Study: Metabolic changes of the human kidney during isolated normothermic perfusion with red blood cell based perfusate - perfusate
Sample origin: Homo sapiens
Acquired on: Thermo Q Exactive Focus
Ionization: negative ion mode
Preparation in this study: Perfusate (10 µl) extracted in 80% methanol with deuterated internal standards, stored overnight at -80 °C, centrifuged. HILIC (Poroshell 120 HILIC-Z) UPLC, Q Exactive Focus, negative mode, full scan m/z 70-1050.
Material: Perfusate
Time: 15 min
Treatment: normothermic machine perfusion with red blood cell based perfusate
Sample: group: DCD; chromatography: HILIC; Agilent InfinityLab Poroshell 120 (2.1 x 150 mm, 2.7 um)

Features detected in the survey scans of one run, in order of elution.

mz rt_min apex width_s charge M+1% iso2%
240.132 1.37 3.7e4 3 - - -
316.248 1.37 3.1e4 3 - - -
153.103 1.38 1.1e5 9 - - -
213.124 1.38 6.4e4 8 - - -
225.069 1.39 1.7e5 7 - - -
181.992 1.39 1.2e5 3 - - -
445.200 1.39 3.1e4 4 - - -
149.097 1.41 9.4e4 9 - - -
92.034 1.41 4.9e4 65 - - -
299.201 1.41 1.5e5 4 1 20 -
331.264 1.41 5.3e4 6 - - -
191.071 1.42 5.0e4 5 - - -
226.061 1.43 1.7e5 8 1 18 -
417.322 1.43 1.3e5 12 1 24 -
211.046 1.43 1.2e5 7 - - -
329.248 1.43 1.4e5 6 - - -
209.118 1.43 9.6e4 9 - - -
146.025 1.43 9.2e4 17 - - -
399.220 1.43 3.5e4 2 - - -
116.072 1.43 3.4e4 67 - - -
445.084 1.44 2.4e5 18 - - -
389.290 1.44 2.0e5 6 1 23 -
242.176 1.44 1.9e5 15 - - -
452.072 1.44 6.3e4 3 - - -
447.082 1.44 4.9e4 16 - - -
123.056 1.44 2.9e5 73 - - -
373.062 1.44 1.1e5 17 - - -
324.051 1.44 7.2e4 20 - - -
389.093 1.44 6.8e4 7 - - -
295.264 1.44 6.6e4 5 - - -
359.083 1.44 6.0e4 7 - - -
395.389 1.44 4.7e4 6 - - -
415.146 1.44 4.4e4 8 - - -
243.053 1.44 4.4e4 4 - - -
317.071 1.44 3.7e4 4 - - -
223.082 1.44 3.1e4 8 - - -
242.038 1.45 1.0e5 8 - - -
232.000 1.45 9.2e4 17 - - -
360.047 1.45 4.5e4 5 - - -
139.016 1.45 3.4e4 17 - - -
196.910 1.45 3.3e4 57 - - -
239.158 1.45 3.2e4 4 - - -
156.012 1.45 4.0e4 68 - - -
242.061 1.45 3.9e4 5 - - -
232.059 1.46 8.1e4 4 - - -
381.373 1.46 5.4e4 4 - - -
246.007 1.46 4.5e4 4 - - -
225.571 1.46 3.9e4 7 - - -
212.002 1.47 2.8e5 4 - - -
167.044 1.47 6.5e4 7 - - -
287.205 1.47 4.0e4 3 - - -
246.075 1.47 2.2e5 3 - - -
309.279 1.47 2.0e5 6 - - -
192.911 1.47 1.4e5 61 - - -
316.074 1.47 1.3e5 8 - - -
203.002 1.47 1.3e5 14 - - -
172.991 1.47 1.2e5 12 - - -
411.384 1.47 9.9e4 4 - - -
521.082 1.47 9.4e4 6 1 36 -
125.061 1.47 9.1e4 11 - - -
432.087 1.47 8.7e4 9 - - -
285.065 1.47 8.2e4 9 - - -
363.251 1.47 8.0e4 5 - - -
337.311 1.47 6.4e4 6 - - -
250.144 1.47 5.7e4 23 - - -
151.006 1.47 5.0e4 6 - - -
185.996 1.47 4.3e4 4 - - -
375.078 1.47 4.1e4 2 - - -
130.957 1.47 4.0e4 45 - - -
226.024 1.47 3.9e4 5 - - -
147.056 1.47 3.9e4 13 - - -
267.233 1.48 3.0e5 4 - - -
301.217 1.48 2.9e5 5 1 26 -
311.295 1.48 2.4e5 5 1 26 -
307.264 1.48 2.4e5 5 - - -
375.220 1.48 2.4e5 3 1 20 -
318.228 1.48 2.4e5 4 - - -
289.075 1.48 2.0e5 10 - - -
145.077 1.48 1.4e5 72 - - -
343.265 1.48 1.0e5 4 - - -
181.036 1.48 9.8e4 7 - - -
297.280 1.48 7.2e4 3 - - -
447.296 1.48 7.1e4 4 - - -
197.030 1.48 5.9e4 3 - - -
367.358 1.48 4.3e4 5 - - -
433.102 1.48 4.2e4 5 - - -
377.236 1.48 2.7e5 4 1 26 -
359.047 1.48 1.9e5 8 - - -
169.050 1.48 1.1e5 12 - - -
454.051 1.48 8.6e4 3 - - -
397.368 1.48 6.8e4 4 - - -
218.876 1.48 6.0e4 13 - - -
128.950 1.48 4.3e4 7 - - -
343.284 1.49 3.0e5 3 1 21 45
286.202 1.49 2.8e5 4 - - -
245.894 1.49 2.3e5 2 - - -
372.065 1.49 2.1e5 8 - - -
341.269 1.49 1.9e5 4 - - -
380.032 1.49 1.8e5 3 - - -
329.269 1.49 1.5e5 5 - - -
